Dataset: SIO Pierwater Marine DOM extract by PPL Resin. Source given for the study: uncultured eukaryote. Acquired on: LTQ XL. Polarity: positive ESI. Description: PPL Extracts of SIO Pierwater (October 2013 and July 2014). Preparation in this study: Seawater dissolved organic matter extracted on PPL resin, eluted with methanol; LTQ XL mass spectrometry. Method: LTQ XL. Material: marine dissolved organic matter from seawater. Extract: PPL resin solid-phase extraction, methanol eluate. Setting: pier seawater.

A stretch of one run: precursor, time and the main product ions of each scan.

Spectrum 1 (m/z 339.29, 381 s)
167.134, 6
189.233, 6
195.241, 4
205.259, 6
235.298, 9
247.284, 7
251.180, 7
265.224, 30
266.058, 5
267.283, 6
268.081, 5
275.063, 12
279.241, 44
280.235, 14
281.227, 6
283.352, 18
289.171, 7
293.137, 13
295.214, 14
296.846, 14
303.212, 9
307.171, 100
309.356, 10
311.256, 28
312.340, 8
321.248, 59
323.297, 5
324.214, 17

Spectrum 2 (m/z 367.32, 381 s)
233.184, 32
235.160, 4
239.118, 4
249.293, 4
251.181, 5
265.187, 6
267.197, 5
275.287, 4
277.233, 6
279.258, 5
291.183, 5
293.180, 30
303.107, 4
305.205, 14
307.183, 40
309.224, 8
317.180, 4
321.293, 10
323.346, 25
325.245, 4
331.395, 6
335.193, 100
337.320, 9
339.318, 10
349.269, 82
350.220, 7

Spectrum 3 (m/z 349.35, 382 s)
213.246, 5
215.268, 17
221.188, 12
261.020, 8
263.207, 6
271.177, 12
273.137, 6
274.153, 5
275.160, 17
278.131, 5
285.230, 10
287.258, 8
288.148, 8
289.252, 44
290.318, 7
291.214, 8
299.230, 6
303.243, 20
305.343, 20
306.884, 6
307.752, 4
313.323, 7
317.270, 100
318.104, 7
321.269, 16
331.233, 87
332.265, 14
340.347, 4

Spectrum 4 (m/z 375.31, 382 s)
217.247, 5
245.299, 7
271.255, 7
283.197, 5
287.239, 12
288.272, 5
299.216, 7
301.276, 23
302.209, 6
311.291, 5
313.259, 12
315.238, 39
316.285, 5
317.274, 9
319.211, 5
325.188, 6
329.272, 9
331.373, 44
337.293, 5
339.311, 18
343.212, 100
344.382, 7
345.280, 6
347.200, 17
357.336, 92
358.311, 11
359.746, 7
366.093, 5

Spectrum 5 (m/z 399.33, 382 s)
265.020, 5
295.274, 10
299.174, 6
311.195, 7
313.303, 4
321.322, 4
325.210, 10
335.261, 5
337.069, 7
339.259, 25
340.284, 7
341.346, 5
349.027, 9
353.436, 8
354.697, 8
355.342, 16
356.287, 6
363.262, 14
367.237, 100
368.280, 10
369.300, 8
371.332, 8
381.270, 72
382.338, 23
383.379, 4
390.094, 6

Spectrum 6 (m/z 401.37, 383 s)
242.208, 8
327.176, 8
337.213, 5
339.254, 5
341.181, 16
342.281, 5
351.181, 6
355.299, 6
357.315, 15
365.252, 10
369.262, 100
370.334, 10
373.263, 8
383.235, 53
384.182, 11
385.168, 4

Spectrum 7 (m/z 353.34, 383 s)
223.134, 6
247.196, 6
248.151, 5
249.209, 10
251.272, 5
261.289, 6
265.140, 16
275.193, 8
279.211, 10
280.149, 5
291.260, 9
293.140, 47
294.190, 11
297.072, 6
303.153, 6
307.297, 7
308.263, 8
309.237, 17
310.220, 5
311.268, 7
317.239, 6
321.083, 100
322.123, 13
323.351, 8
325.202, 26
326.198, 5
335.211, 69
336.390, 23

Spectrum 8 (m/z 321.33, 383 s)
175.072, 6
209.248, 6
215.068, 6
217.068, 6
221.216, 6
237.264, 6
247.194, 8
251.148, 6
253.160, 11
257.151, 14
259.117, 10
261.260, 36
262.254, 8
265.318, 6
271.098, 10
275.331, 23
277.248, 13
278.346, 5
279.251, 6
285.040, 6
289.248, 100
290.173, 11
291.295, 7
292.757, 17
294.287, 8
303.135, 67
304.127, 12
307.102, 8

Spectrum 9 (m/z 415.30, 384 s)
297.324, 6
323.331, 5
325.339, 5
327.182, 8
339.312, 5
341.246, 15
343.240, 4
351.235, 6
353.271, 7
355.235, 24
356.305, 4
365.119, 5
369.271, 9
371.263, 27
379.202, 15
383.191, 100
384.097, 6
385.295, 7
387.336, 9
397.283, 64
398.345, 15
406.015, 4

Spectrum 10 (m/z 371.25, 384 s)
186.144, 7
239.115, 9
259.269, 8
267.239, 9
269.134, 19
271.086, 8
279.274, 8
282.986, 10
293.215, 10
295.229, 10
297.271, 39
308.997, 14
311.224, 74
312.190, 7
321.342, 11
325.198, 30
325.932, 8
327.349, 29
328.250, 12
329.187, 9
335.179, 16
339.282, 100
340.405, 17
341.323, 15
343.165, 35
353.136, 88
354.313, 29
355.164, 10

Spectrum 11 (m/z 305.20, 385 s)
191.210, 6
207.187, 6
213.224, 5
217.149, 7
219.123, 6
227.283, 12
231.093, 20
233.165, 7
235.135, 7
241.143, 7
243.224, 8
245.181, 53
246.287, 12
247.300, 7
255.162, 5
259.262, 20
260.167, 11
261.116, 20
262.282, 9
263.230, 11
273.156, 100
277.242, 35
278.320, 5
287.187, 87
288.076, 31
289.333, 6
290.334, 4
291.260, 8

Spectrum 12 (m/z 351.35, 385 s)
179.086, 4
217.224, 6
223.109, 6
233.012, 7
245.273, 6
246.285, 5
249.294, 6
259.138, 7
263.184, 16
275.303, 10
277.237, 14
278.042, 5
287.034, 8
291.246, 36
292.353, 17
295.264, 17
303.302, 4
305.190, 27
307.252, 36
308.328, 5
309.270, 10
315.360, 14
319.234, 100
320.295, 25
323.174, 29
324.215, 12
333.324, 96
334.293, 18

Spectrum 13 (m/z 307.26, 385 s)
162.126, 6
177.174, 5
188.936, 5
190.226, 5
203.041, 4
215.252, 4
219.184, 6
223.240, 4
233.183, 11
234.222, 7
243.113, 4
245.277, 4
247.188, 39
248.186, 10
251.176, 5
261.198, 20
262.253, 7
263.195, 29
264.238, 8
265.210, 9
271.307, 6
275.117, 100
276.304, 19
279.247, 22
289.203, 89
290.231, 31
292.254, 13

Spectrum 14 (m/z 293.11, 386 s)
191.234, 7
205.165, 5
217.238, 4
219.238, 11
221.229, 4
231.204, 6
233.205, 25
234.250, 4
235.165, 4
243.261, 7
247.175, 14
248.234, 4
249.193, 19
250.187, 4
251.043, 10
257.239, 7
260.171, 10
261.164, 100
263.061, 5
265.163, 13
274.250, 8
275.174, 69
276.103, 7

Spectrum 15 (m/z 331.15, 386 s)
162.016, 6
177.118, 8
185.139, 6
201.023, 8
229.230, 6
243.176, 9
245.244, 6
253.167, 6
256.203, 7
257.070, 13
267.208, 6
269.140, 6
271.172, 45
281.215, 20
285.086, 14
286.193, 14
287.201, 15
289.124, 12
295.215, 14
297.090, 6
299.225, 100
301.349, 13
303.267, 43
304.120, 6
312.690, 20
313.345, 51
315.907, 11
317.068, 8

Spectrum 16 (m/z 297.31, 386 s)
183.109, 7
209.255, 9
213.119, 7
223.242, 18
224.192, 12
227.091, 6
231.028, 8
233.099, 12
237.166, 44
238.088, 18
239.170, 9
241.138, 8
247.201, 6
251.204, 14
253.209, 15
255.278, 13
261.262, 6
262.284, 17
265.191, 100
266.156, 27
267.238, 11
269.233, 44
270.209, 10
279.187, 71
280.144, 45
281.190, 17
282.244, 13
283.299, 7

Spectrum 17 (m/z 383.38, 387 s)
277.211, 4
279.153, 7
281.259, 5
295.255, 5
305.266, 4
309.232, 26
319.201, 7
321.248, 7
323.212, 35
333.216, 10
337.354, 12
339.337, 15
347.356, 12
351.217, 100
353.320, 7
355.294, 9
365.254, 75
366.343, 8

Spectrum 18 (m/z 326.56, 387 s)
176.117, 6
206.234, 6
209.154, 9
210.084, 6
224.127, 16
238.004, 16
239.181, 11
248.251, 7
252.250, 27
253.153, 32
254.034, 9
264.145, 11
266.211, 26
267.269, 45
268.265, 7
270.239, 7
276.237, 18
280.176, 24
281.264, 15
282.325, 9
290.127, 6
294.216, 100
295.223, 28
297.217, 9
298.244, 21
299.338, 20
308.300, 73
309.279, 34

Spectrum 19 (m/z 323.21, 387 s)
111.051, 7
190.166, 4
207.197, 6
209.182, 9
210.189, 11
219.127, 13
221.220, 7
223.044, 4
235.187, 20
246.171, 4
249.024, 24
249.727, 10
253.111, 7
259.317, 5
261.160, 6
263.075, 44
267.271, 10
273.143, 14
277.201, 25
278.141, 7
279.161, 21
280.140, 4
281.349, 6
287.177, 9
291.303, 100
295.169, 53
305.232, 67
308.336, 8

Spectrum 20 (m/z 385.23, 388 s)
195.013, 6
251.197, 5
253.253, 8
257.202, 6
265.193, 6
267.314, 4
269.289, 6
281.279, 8
285.235, 6
286.788, 4
293.037, 6
297.195, 9
307.362, 7
309.289, 4
311.198, 38
313.036, 5
314.342, 6
317.291, 6
325.150, 60
335.156, 6
339.254, 8
341.295, 25
342.416, 7
343.421, 8
349.226, 16
353.174, 100
357.332, 27
367.405, 59

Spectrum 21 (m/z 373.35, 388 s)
200.013, 6
261.108, 5
271.177, 5
281.060, 7
286.132, 7
297.347, 6
299.283, 19
300.272, 8
302.190, 5
305.217, 5
311.264, 9
313.292, 34
314.250, 7
315.217, 12
323.347, 13
327.140, 16
329.260, 39
330.195, 5
331.347, 7
335.102, 5
337.264, 9
341.203, 100
342.259, 15
343.326, 9
345.327, 25
346.390, 5
355.240, 68
356.379, 26

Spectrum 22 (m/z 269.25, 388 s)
141.116, 6
154.979, 5
181.152, 4
182.858, 5
185.214, 6
187.079, 5
193.165, 4
195.193, 22
196.176, 4
197.079, 21
201.202, 5
207.221, 6
209.157, 48
211.212, 8
213.245, 15
223.170, 35
224.046, 7
225.087, 10
227.191, 21
233.064, 9
237.109, 100
238.113, 9
241.266, 38
251.152, 89
252.140, 13
253.006, 4
254.190, 16
259.822, 8

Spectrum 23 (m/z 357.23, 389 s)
225.025, 6
237.262, 6
240.257, 7
251.306, 11
257.252, 5
260.288, 6
265.256, 7
269.176, 14
279.146, 18
282.252, 5
283.284, 20
287.248, 7
289.224, 10
293.221, 7
297.278, 37
298.152, 6
307.305, 5
311.277, 14
315.071, 18
321.207, 17
325.242, 100
326.315, 5
327.206, 8
329.221, 48
339.290, 60
340.245, 15
342.140, 8
343.262, 6

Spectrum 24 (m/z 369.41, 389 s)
225.104, 6
239.153, 8
253.204, 8
267.104, 11
269.140, 6
281.259, 15
283.272, 9
291.302, 13
295.204, 16
296.165, 11
305.224, 7
307.189, 7
309.223, 41
311.244, 11
319.380, 7
321.131, 8
323.222, 13
325.190, 21
326.357, 6
327.258, 9
333.290, 11
337.238, 100
338.316, 10
341.312, 31
342.232, 8
351.235, 66
352.312, 25
353.147, 7

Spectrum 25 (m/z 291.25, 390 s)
176.201, 6
203.185, 10
206.208, 6
213.187, 8
217.208, 16
218.181, 11
219.143, 9
223.152, 5
227.160, 7
231.282, 34
232.160, 17
233.231, 7
234.824, 6
241.100, 5
245.112, 16
247.236, 18
248.245, 6
249.257, 26
255.143, 5
256.246, 6
259.166, 100
260.238, 22
262.213, 6
263.266, 39
264.325, 9
273.215, 90
274.297, 51
276.275, 5

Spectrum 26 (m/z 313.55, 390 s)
183.170, 8
199.126, 8
209.248, 8
215.233, 9
225.156, 9
230.244, 12
235.044, 9
239.199, 26
240.251, 12
242.226, 12
249.074, 9
251.186, 9
253.215, 57
254.181, 40
263.136, 13
270.289, 10
271.186, 25
272.266, 12
277.294, 12
278.166, 12
281.117, 78
282.219, 58
284.173, 15
285.243, 46
286.324, 37
295.179, 100
296.247, 76
299.208, 10

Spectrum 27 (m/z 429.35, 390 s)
301.284, 5
325.324, 4
341.177, 10
353.223, 5
355.339, 11
365.159, 8
367.277, 6
369.203, 21
379.199, 10
383.264, 8
385.254, 23
386.331, 5
391.333, 4
393.295, 17
397.236, 100
398.240, 16
399.287, 7
401.178, 5
411.254, 75
412.239, 19
413.145, 6
420.458, 4

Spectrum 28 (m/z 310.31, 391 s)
194.196, 5
208.201, 9
218.197, 31
221.909, 5
223.055, 6
224.202, 7
228.246, 5
234.121, 7
236.232, 29
237.140, 11
238.242, 6
250.215, 52
251.215, 19
252.178, 11
254.174, 8
255.251, 5
260.041, 7
264.290, 10
265.222, 6
278.095, 100
279.210, 29
281.331, 8
282.203, 13
283.121, 11
292.225, 90
293.289, 34
294.203, 11
295.237, 8

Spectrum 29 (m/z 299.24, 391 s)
167.143, 8
186.118, 12
197.123, 7
199.127, 7
211.219, 12
214.185, 7
215.163, 9
225.245, 23
226.234, 15
227.983, 8
239.167, 51
242.145, 9
243.150, 9
253.181, 31
254.243, 14
255.227, 10
256.141, 16
257.170, 20
258.100, 10
263.147, 10
267.154, 100
268.238, 38
269.205, 9
271.235, 66
272.207, 8
281.149, 81
282.136, 42
284.119, 12

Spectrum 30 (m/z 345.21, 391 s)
215.244, 5
245.287, 5
255.196, 4
257.291, 8
261.168, 6
263.186, 4
265.101, 9
267.201, 8
271.260, 14
273.148, 7
281.188, 13
285.112, 47
286.153, 6
295.248, 6
299.266, 21
300.969, 12
303.259, 8
309.243, 9
313.222, 77
315.701, 8
317.357, 18
326.322, 4
327.232, 100
328.304, 6
329.136, 5
330.275, 7
